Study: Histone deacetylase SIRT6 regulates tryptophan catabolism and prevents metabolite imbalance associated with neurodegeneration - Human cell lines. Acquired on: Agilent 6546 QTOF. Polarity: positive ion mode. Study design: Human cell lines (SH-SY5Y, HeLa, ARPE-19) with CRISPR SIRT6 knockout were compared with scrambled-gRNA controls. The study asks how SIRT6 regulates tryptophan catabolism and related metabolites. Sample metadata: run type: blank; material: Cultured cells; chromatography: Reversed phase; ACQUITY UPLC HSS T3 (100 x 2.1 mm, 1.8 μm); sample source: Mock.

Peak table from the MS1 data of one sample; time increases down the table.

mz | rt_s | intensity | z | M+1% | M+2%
805.840 | 498 | 1.3e4 | - | - | -
828.514 | 498 | 1.3e4 | - | - | -
805.726 | 498 | 1.3e4 | - | - | -
872.996 | 498 | 1.3e4 | - | - | -
613.362 | 498 | 1.2e4 | - | - | -
588.334 | 498 | 1.2e4 | - | - | -
805.764 | 498 | 1.2e4 | - | - | -
604.848 | 498 | 1.1e4 | - | - | -
837.994 | 498 | 1.1e4 | - | - | -
837.914 | 498 | 1.1e4 | - | - | -
474.290 | 498 | 1.1e4 | - | - | -
872.827 | 498 | 1.0e4 | - | - | -
872.951 | 498 | 1.0e4 | - | - | -
311.193 | 498 | 9.7e3 | - | - | -
386.274 | 498 | 9.3e3 | - | - | -
467.762 | 499 | 3.8e4 | 2 | 50 | -
465.284 | 499 | 3.6e4 | - | - | -
383.135 | 499 | 3.0e4 | - | - | -
630.858 | 499 | 1.9e4 | 2 | 64 | -
282.030 | 499 | 1.9e4 | - | - | -
628.380 | 499 | 1.4e4 | 2 | 54 | -
805.803 | 499 | 1.2e4 | - | - | -
838.034 | 499 | 1.2e4 | - | - | -
837.955 | 499 | 1.2e4 | - | - | -
775.958 | 499 | 1.1e4 | - | - | -
90.526 | 499 | 1.0e4 | - | - | -
775.995 | 499 | 9.6e3 | - | - | -
645.864 | 500 | 7.1e4 | 2 | 66 | -
445.287 | 500 | 6.0e4 | 2 | 51 | -
157.086 | 500 | 5.9e4 | - | - | -
447.765 | 500 | 5.8e4 | 2 | 57 | -
643.386 | 500 | 5.3e4 | 2 | 62 | -
648.342 | 500 | 2.9e4 | 2 | 75 | -
436.774 | 500 | 2.5e4 | - | - | -
175.096 | 500 | 2.5e4 | - | - | -
428.261 | 500 | 2.2e4 | - | - | -
626.358 | 500 | 1.4e4 | 2 | 79 | -
439.252 | 500 | 1.3e4 | - | - | -
634.873 | 500 | 1.2e4 | - | - | -
209.115 | 500 | 1.1e4 | - | - | -
650.895 | 500 | 9.5e3 | - | - | -
338.051 | 502 | 4.9e4 | - | - | -
360.033 | 502 | 2.0e4 | - | - | -
670.355 | 502 | 1.7e4 | 2 | 71 | -
652.872 | 502 | 1.4e4 | 2 | 76 | -
910.909 | 502 | 1.1e4 | - | - | -
648.373 | 502 | 9.9e3 | 2 | 52 | -
195.149 | 502 | 9.7e3 | - | - | -
605.373 | 503 | 6.1e4 | 1 | 36 | -
311.703 | 503 | 5.1e4 | - | - | -
320.217 | 503 | 5.0e4 | - | - | -
303.190 | 503 | 4.5e4 | - | - | -
667.877 | 503 | 3.8e4 | 2 | 91 | -
314.181 | 503 | 3.7e4 | - | - | -
325.172 | 503 | 3.3e4 | - | - | -
665.400 | 503 | 3.0e4 | 2 | 70 | -
297.228 | 503 | 2.4e4 | - | - | -
125.096 | 503 | 1.2e4 | - | - | -
910.775 | 503 | 1.1e4 | - | - | -
469.777 | 504 | 4.8e4 | 2 | 42 | -
467.300 | 504 | 4.4e4 | 2 | 49 | -
165.088 | 504 | 3.1e4 | - | - | -
689.890 | 504 | 2.5e4 | 2 | 66 | -
143.106 | 504 | 2.3e4 | - | - | -
458.787 | 504 | 2.2e4 | - | - | -
687.413 | 504 | 1.8e4 | 2 | 80 | -
472.257 | 504 | 1.7e4 | - | - | -
450.274 | 504 | 1.6e4 | - | - | -
674.885 | 504 | 1.4e4 | 2 | 58 | -
692.368 | 504 | 1.2e4 | 2 | 64 | -
331.138 | 504 | 1.1e4 | - | - | -
465.938 | 504 | 1.0e4 | 3 | 93 | -
182.190 | 505 | 3.5e4 | - | - | -
157.170 | 505 | 2.6e4 | - | - | -
150.127 | 505 | 1.3e4 | - | - | -
199.094 | 505 | 1.2e4 | - | - | -
592.353 | 505 | 1.1e4 | - | - | -
668.879 | 505 | 1.0e4 | - | - | -
273.167 | 507 | 7.2e4 | 1 | 14 | -
489.313 | 507 | 4.0e4 | 2 | 54 | -
217.154 | 507 | 4.0e4 | - | - | -
491.791 | 507 | 3.9e4 | 2 | 47 | -
251.185 | 507 | 3.4e4 | - | - | -
284.196 | 507 | 2.0e4 | - | - | -
480.800 | 507 | 1.8e4 | - | - | -
711.904 | 507 | 1.3e4 | 2 | 79 | -
271.151 | 507 | 9.8e3 | - | - | -
325.203 | 508 | 6.4e4 | 2 | 29 | -
336.194 | 508 | 4.9e4 | - | - | -
649.399 | 508 | 4.5e4 | 1 | 29 | -
347.185 | 508 | 4.0e4 | 2 | 30 | -
285.180 | 508 | 3.8e4 | - | - | -
71.085 | 508 | 1.7e4 | - | - | -
513.804 | 509 | 3.7e4 | - | - | -
511.326 | 509 | 3.5e4 | - | - | -
494.300 | 509 | 1.3e4 | - | - | -
868.240 | 510 | 1.7e4 | 3 | 79 | -
868.074 | 510 | 1.0e4 | 3 | 154 | -
347.216 | 512 | 6.6e4 | 2 | 41 | -
358.207 | 512 | 5.3e4 | 2 | 34 | -
715.407 | 512 | 5.0e4 | 1 | 35 | -
369.198 | 512 | 4.9e4 | 2 | 27 | -
535.817 | 512 | 3.6e4 | 2 | 48 | -
533.340 | 512 | 3.1e4 | - | - | -
693.425 | 512 | 2.2e4 | - | - | -
331.258 | 512 | 1.9e4 | - | - | -
122.060 | 512 | 1.4e4 | - | - | -
362.252 | 513 | 2.3e4 | - | - | -
281.173 | 513 | 9.5e3 | - | - | -
369.229 | 514 | 6.3e4 | 2 | 35 | -
555.352 | 514 | 3.3e4 | - | - | -
557.829 | 514 | 2.7e4 | - | - | -
737.451 | 514 | 1.7e4 | - | - | -
380.220 | 515 | 4.7e4 | - | - | -
269.233 | 515 | 3.8e4 | - | - | -
229.141 | 515 | 3.7e4 | - | - | -
391.211 | 515 | 3.6e4 | 2 | 45 | -
285.130 | 515 | 3.4e4 | - | - | -
245.138 | 515 | 3.3e4 | - | - | -
455.369 | 515 | 3.2e4 | - | - | -
759.432 | 515 | 2.9e4 | - | - | -
227.211 | 515 | 2.2e4 | - | - | -
268.238 | 515 | 1.9e4 | - | - | -
207.159 | 515 | 1.3e4 | - | - | -
153.054 | 515 | 1.1e4 | - | - | -
579.843 | 517 | 2.3e4 | - | - | -
577.365 | 517 | 2.2e4 | - | - | -
237.207 | 517 | 1.7e4 | - | - | -
391.242 | 518 | 6.1e4 | - | - | -
798.504 | 518 | 6.0e4 | - | - | -
402.233 | 518 | 4.6e4 | - | - | -
296.194 | 518 | 4.3e4 | - | - | -
202.143 | 518 | 4.0e4 | - | - | -
413.224 | 518 | 3.3e4 | - | - | -
413.272 | 518 | 2.8e4 | - | - | -
224.125 | 518 | 2.6e4 | - | - | -
143.107 | 518 | 1.8e4 | - | - | -
599.378 | 518 | 1.6e4 | - | - | -
184.133 | 518 | 1.3e4 | - | - | -
169.086 | 518 | 1.3e4 | - | - | -
155.070 | 519 | 1.5e4 | - | - | -
127.111 | 519 | 1.0e4 | - | - | -
413.255 | 521 | 6.4e4 | 2 | 47 | -
424.246 | 521 | 4.6e4 | 2 | 46 | -
435.237 | 521 | 3.8e4 | - | - | -
232.094 | 521 | 3.7e4 | - | - | -
842.530 | 521 | 3.3e4 | 1 | 46 | -
118.094 | 522 | 3.1e4 | - | - | -
210.146 | 522 | 2.9e4 | - | - | -
188.164 | 522 | 2.4e4 | - | - | -
268.190 | 522 | 1.9e4 | - | - | -
164.143 | 522 | 1.2e4 | - | - | -
457.250 | 523 | 3.4e4 | 2 | 43 | -
384.235 | 523 | 1.8e4 | - | - | -
435.268 | 524 | 5.4e4 | 2 | 53 | -
446.259 | 524 | 4.2e4 | 2 | 47 | -
285.159 | 524 | 2.3e4 | - | - | -
886.556 | 524 | 1.9e4 | - | - | -
176.143 | 524 | 9.8e3 | - | - | -
193.083 | 526 | 3.3e4 | - | - | -
188.128 | 526 | 3.3e4 | - | - | -
267.156 | 526 | 1.6e4 | - | - | -
153.091 | 526 | 9.3e3 | - | - | -
457.282 | 527 | 5.3e4 | 2 | 51 | -
468.272 | 527 | 4.2e4 | 2 | 39 | -
479.263 | 527 | 3.0e4 | 2 | 51 | -
490.285 | 528 | 3.5e4 | 2 | 56 | -
501.277 | 528 | 3.3e4 | - | - | -
83.060 | 528 | 2.3e4 | - | - | -
128.107 | 528 | 1.3e4 | - | - | -
991.067 | 528 | 1.0e4 | - | - | -
479.295 | 529 | 5.1e4 | 2 | 58 | -
294.154 | 529 | 1.8e4 | - | - | -
501.308 | 531 | 4.8e4 | - | - | -
171.101 | 531 | 4.4e4 | - | - | -
299.109 | 531 | 2.7e4 | - | - | -
523.290 | 531 | 2.6e4 | - | - | -
277.127 | 531 | 1.4e4 | - | - | -
216.159 | 531 | 1.1e4 | - | - | -
93.503 | 531 | 1.1e4 | - | - | -
174.185 | 532 | 6.6e4 | - | - | -
251.185 | 532 | 1.3e4 | - | - | -
531.834 | 533 | 7.0e4 | 2 | 51 | -
287.232 | 533 | 4.5e4 | - | - | -
523.321 | 533 | 3.6e4 | 2 | 72 | -
545.302 | 533 | 2.7e4 | - | - | -
534.312 | 533 | 2.6e4 | - | - | -
273.167 | 533 | 2.5e4 | - | - | -
200.143 | 533 | 1.0e4 | - | - | -
942.106 | 533 | 9.4e3 | - | - | -
564.838 | 534 | 7.3e4 | 2 | 60 | -
553.847 | 534 | 4.9e4 | 2 | 62 | -
545.333 | 534 | 3.2e4 | - | - | -
355.201 | 534 | 3.2e4 | - | - | -
149.044 | 534 | 2.2e4 | - | - | -
873.239 | 534 | 1.3e4 | - | - | -
318.227 | 534 | 1.1e4 | - | - | -
873.259 | 534 | 1.0e4 | - | - | -
153.127 | 536 | 1.1e4 | - | - | -
832.760 | 536 | 1.1e4 | - | - | -
873.190 | 536 | 1.1e4 | - | - | -
584.373 | 537 | 6.0e4 | 2 | 66 | -
586.851 | 537 | 5.3e4 | 2 | 51 | -
575.860 | 537 | 3.2e4 | 2 | 57 | -
567.347 | 537 | 2.1e4 | - | - | -
873.312 | 537 | 1.2e4 | - | - | -
317.193 | 537 | 1.2e4 | - | - | -
813.769 | 537 | 1.1e4 | - | - | -
994.472 | 537 | 1.0e4 | - | - | -
606.386 | 538 | 4.2e4 | - | - | -
403.091 | 538 | 2.1e4 | - | - | -
134.071 | 538 | 1.6e4 | - | - | -
795.839 | 538 | 9.1e3 | - | - | -
156.042 | 539 | 7.3e4 | - | - | -
101.096 | 539 | 5.8e4 | - | - | -
146.525 | 539 | 4.1e4 | - | - | -
344.206 | 539 | 2.7e4 | - | - | -
57.070 | 539 | 2.6e4 | - | - | -
852.502 | 539 | 1.6e4 | - | - | -
126.011 | 539 | 1.6e4 | - | - | -
189.069 | 539 | 1.4e4 | - | - | -
895.197 | 539 | 1.0e4 | - | - | -
994.359 | 539 | 9.8e3 | - | - | -
234.206 | 541 | 5.5e4 | - | - | -
257.147 | 541 | 4.8e4 | 1 | 14 | -
302.193 | 541 | 1.4e4 | - | - | -
900.540 | 541 | 1.1e4 | - | - | -
986.064 | 541 | 9.8e3 | - | - | -
153.982 | 542 | 1.4e4 | - | - | -
873.431 | 542 | 1.1e4 | - | - | -
895.019 | 542 | 9.8e3 | - | - | -
813.950 | 542 | 9.7e3 | - | - | -
189.112 | 543 | 4.2e4 | - | - | -
219.137 | 543 | 2.1e4 | - | - | -
211.094 | 543 | 1.8e4 | - | - | -
873.164 | 543 | 1.7e4 | - | - | -
277.140 | 543 | 1.3e4 | - | - | -
349.259 | 544 | 4.6e4 | - | - | -
813.863 | 544 | 2.2e4 | - | - | -
813.932 | 544 | 1.3e4 | - | - | -
941.336 | 544 | 1.1e4 | 1 | 95 | -
813.971 | 544 | 1.1e4 | - | - | -
269.136 | 544 | 1.1e4 | - | - | -
986.209 | 544 | 1.1e4 | - | - | -
795.912 | 544 | 9.9e3 | - | - | -
257.135 | 546 | 6.5e4 | - | - | -
235.153 | 546 | 2.1e4 | - | - | -
873.301 | 546 | 1.8e4 | - | - | -
967.650 | 546 | 1.6e4 | - | - | -
895.225 | 546 | 1.6e4 | - | - | -
967.530 | 546 | 1.4e4 | - | - | -
942.214 | 546 | 1.3e4 | - | - | -
813.699 | 546 | 1.2e4 | - | - | -
761.931 | 546 | 1.1e4 | - | - | -
900.452 | 546 | 1.1e4 | - | - | -
852.337 | 546 | 1.0e4 | - | - | -
252.180 | 546 | 9.5e3 | - | - | -
795.929 | 546 | 9.2e3 | - | - | -
813.778 | 547 | 2.2e4 | - | - | -
832.639 | 547 | 2.0e4 | - | - | -
331.208 | 547 | 1.9e4 | - | - | -
895.044 | 547 | 1.9e4 | - | - | -
813.880 | 547 | 1.7e4 | - | - | -
778.485 | 547 | 1.6e4 | - | - | -
895.169 | 547 | 1.6e4 | - | - | -
873.339 | 547 | 1.6e4 | - | - | -
852.659 | 547 | 1.5e4 | - | - | -
967.586 | 547 | 1.5e4 | - | - | -
832.786 | 547 | 1.5e4 | - | - | -
778.549 | 547 | 1.4e4 | - | - | -
778.434 | 547 | 1.4e4 | - | - | -
994.350 | 547 | 1.4e4 | - | - | -
942.093 | 547 | 1.3e4 | - | - | -
941.426 | 547 | 1.2e4 | 1 | 71 | -
309.226 | 547 | 1.2e4 | - | - | -
988.704 | 547 | 1.2e4 | - | - | -
778.576 | 547 | 1.1e4 | - | - | -
988.646 | 547 | 1.1e4 | - | - | -
852.714 | 547 | 1.0e4 | - | - | -
942.518 | 547 | 9.7e3 | - | - | -
900.497 | 547 | 9.1e3 | - | - | -
852.523 | 548 | 2.3e4 | - | - | -
873.275 | 548 | 2.2e4 | - | - | -
918.039 | 548 | 2.0e4 | - | - | -
994.442 | 548 | 1.9e4 | - | - | -
813.837 | 548 | 1.8e4 | - | - | -
917.986 | 548 | 1.8e4 | - | - | -
852.623 | 548 | 1.7e4 | - | - | -
941.998 | 548 | 1.6e4 | - | - | -
778.505 | 548 | 1.6e4 | - | - | -
942.256 | 548 | 1.6e4 | 2 | 67 | -
873.407 | 548 | 1.6e4 | - | - | -
813.954 | 548 | 1.5e4 | - | - | -
994.517 | 548 | 1.5e4 | - | - | -
778.420 | 548 | 1.5e4 | - | - | -
832.856 | 548 | 1.5e4 | - | - | -
778.378 | 548 | 1.5e4 | - | - | -
873.417 | 548 | 1.5e4 | - | - | -
942.192 | 548 | 1.4e4 | 2 | 67 | -
967.478 | 548 | 1.3e4 | - | - | -
795.862 | 548 | 1.3e4 | - | - | -
994.557 | 548 | 1.3e4 | - | - | -
895.250 | 548 | 1.3e4 | - | - | -
778.394 | 548 | 1.2e4 | - | - | -
918.176 | 548 | 1.2e4 | 2 | 76 | -
988.764 | 548 | 1.2e4 | - | - | -
795.881 | 548 | 1.1e4 | - | - | -
762.025 | 548 | 1.1e4 | - | - | -
778.363 | 548 | 1.0e4 | - | - | -
918.666 | 548 | 9.3e3 | - | - | -
900.631 | 548 | 9.1e3 | - | - | -
942.788 | 548 | 9.0e3 | - | - | -
258.242 | 549 | 7.3e4 | - | - | -
852.568 | 549 | 2.2e4 | - | - | -
852.483 | 549 | 2.2e4 | - | - | -
873.322 | 549 | 2.1e4 | - | - | -
832.700 | 549 | 2.1e4 | - | - | -
918.023 | 549 | 2.1e4 | - | - | -
813.910 | 549 | 2.0e4 | - | - | -
873.260 | 549 | 1.9e4 | 2 | 55 | -
967.558 | 549 | 1.8e4 | - | - | -
813.845 | 549 | 1.8e4 | - | - | -
994.413 | 549 | 1.8e4 | - | - | -
942.128 | 549 | 1.8e4 | - | - | -
994.491 | 549 | 1.7e4 | - | - | -
873.388 | 549 | 1.6e4 | - | - | -
795.675 | 549 | 1.6e4 | - | - | -
942.231 | 549 | 1.6e4 | - | - | -
918.061 | 549 | 1.6e4 | 2 | 74 | -
795.803 | 549 | 1.5e4 | - | - | -
852.687 | 549 | 1.4e4 | - | - | -
192.159 | 549 | 1.4e4 | - | - | -
988.587 | 549 | 1.4e4 | - | - | -
795.639 | 549 | 1.3e4 | - | - | -
917.921 | 549 | 1.3e4 | - | - | -
895.266 | 549 | 1.2e4 | - | - | -
761.986 | 549 | 1.2e4 | - | - | -
941.382 | 549 | 1.2e4 | - | - | -
873.123 | 549 | 1.1e4 | 3 | 110 | -
994.629 | 549 | 1.1e4 | - | - | -
778.608 | 549 | 1.1e4 | - | - | -
813.642 | 549 | 1.1e4 | - | - | -
795.895 | 549 | 1.1e4 | - | - | -
986.018 | 549 | 1.0e4 | - | - | -
746.099 | 549 | 1.0e4 | - | - | -
900.410 | 549 | 1.0e4 | - | - | -
873.483 | 549 | 9.7e3 | 3 | 109 | -
988.532 | 549 | 9.5e3 | - | - | -
994.645 | 549 | 9.2e3 | 3 | 98 | -
832.556 | 549 | 9.1e3 | - | - | -
746.034 | 549 | 9.0e3 | - | - | -
175.133 | 551 | 6.9e4 | - | - | -
942.180 | 551 | 2.2e4 | - | - | -
918.069 | 551 | 2.1e4 | - | - | -
813.748 | 551 | 2.0e4 | - | - | -
895.074 | 551 | 1.9e4 | - | - | -
895.201 | 551 | 1.8e4 | - | - | -
918.101 | 551 | 1.7e4 | - | - | -
832.828 | 551 | 1.6e4 | - | - | -
852.404 | 551 | 1.5e4 | - | - | -
795.838 | 551 | 1.4e4 | - | - | -
761.973 | 551 | 1.4e4 | - | - | -
942.307 | 551 | 1.4e4 | - | - | -
917.937 | 551 | 1.4e4 | - | - | -
994.405 | 551 | 1.4e4 | - | - | -
967.710 | 551 | 1.3e4 | 2 | 80 | -
182.154 | 551 | 1.3e4 | - | - | -
894.990 | 551 | 1.3e4 | - | - | -
813.681 | 551 | 1.1e4 | - | - | -
967.504 | 551 | 1.1e4 | - | - | -
994.582 | 551 | 1.1e4 | - | - | -
967.800 | 551 | 1.1e4 | 2 | 67 | -
795.618 | 551 | 1.0e4 | 3 | 101 | -
814.025 | 551 | 1.0e4 | - | - | -
778.592 | 551 | 1.0e4 | - | - | -
832.737 | 552 | 2.1e4 | - | - | -
918.001 | 552 | 2.0e4 | - | - | -
832.623 | 552 | 1.9e4 | - | - | -
795.724 | 552 | 1.9e4 | - | - | -
873.222 | 552 | 1.7e4 | - | - | -
895.184 | 552 | 1.7e4 | - | - | -
778.474 | 552 | 1.6e4 | - | - | -
942.037 | 552 | 1.6e4 | - | - | -
832.654 | 552 | 1.5e4 | - | - | -
918.130 | 552 | 1.3e4 | - | - | -
942.017 | 552 | 1.3e4 | 3 | 92 | -
761.914 | 552 | 1.3e4 | - | - | -
967.667 | 552 | 1.2e4 | - | - | -
967.780 | 552 | 1.2e4 | - | - | -
894.941 | 552 | 1.2e4 | 3 | 92 | -
873.809 | 552 | 1.1e4 | - | - | -
988.821 | 552 | 1.1e4 | - | - | -
994.681 | 552 | 1.0e4 | - | - | -
942.413 | 552 | 9.7e3 | 3 | 111 | -
994.270 | 552 | 9.1e3 | 3 | 109 | -
313.162 | 553 | 1.9e4 | - | - | -
942.162 | 553 | 1.7e4 | - | - | -
994.461 | 553 | 1.7e4 | - | - | -
832.762 | 553 | 1.6e4 | - | - | -
832.885 | 553 | 1.5e4 | - | - | -
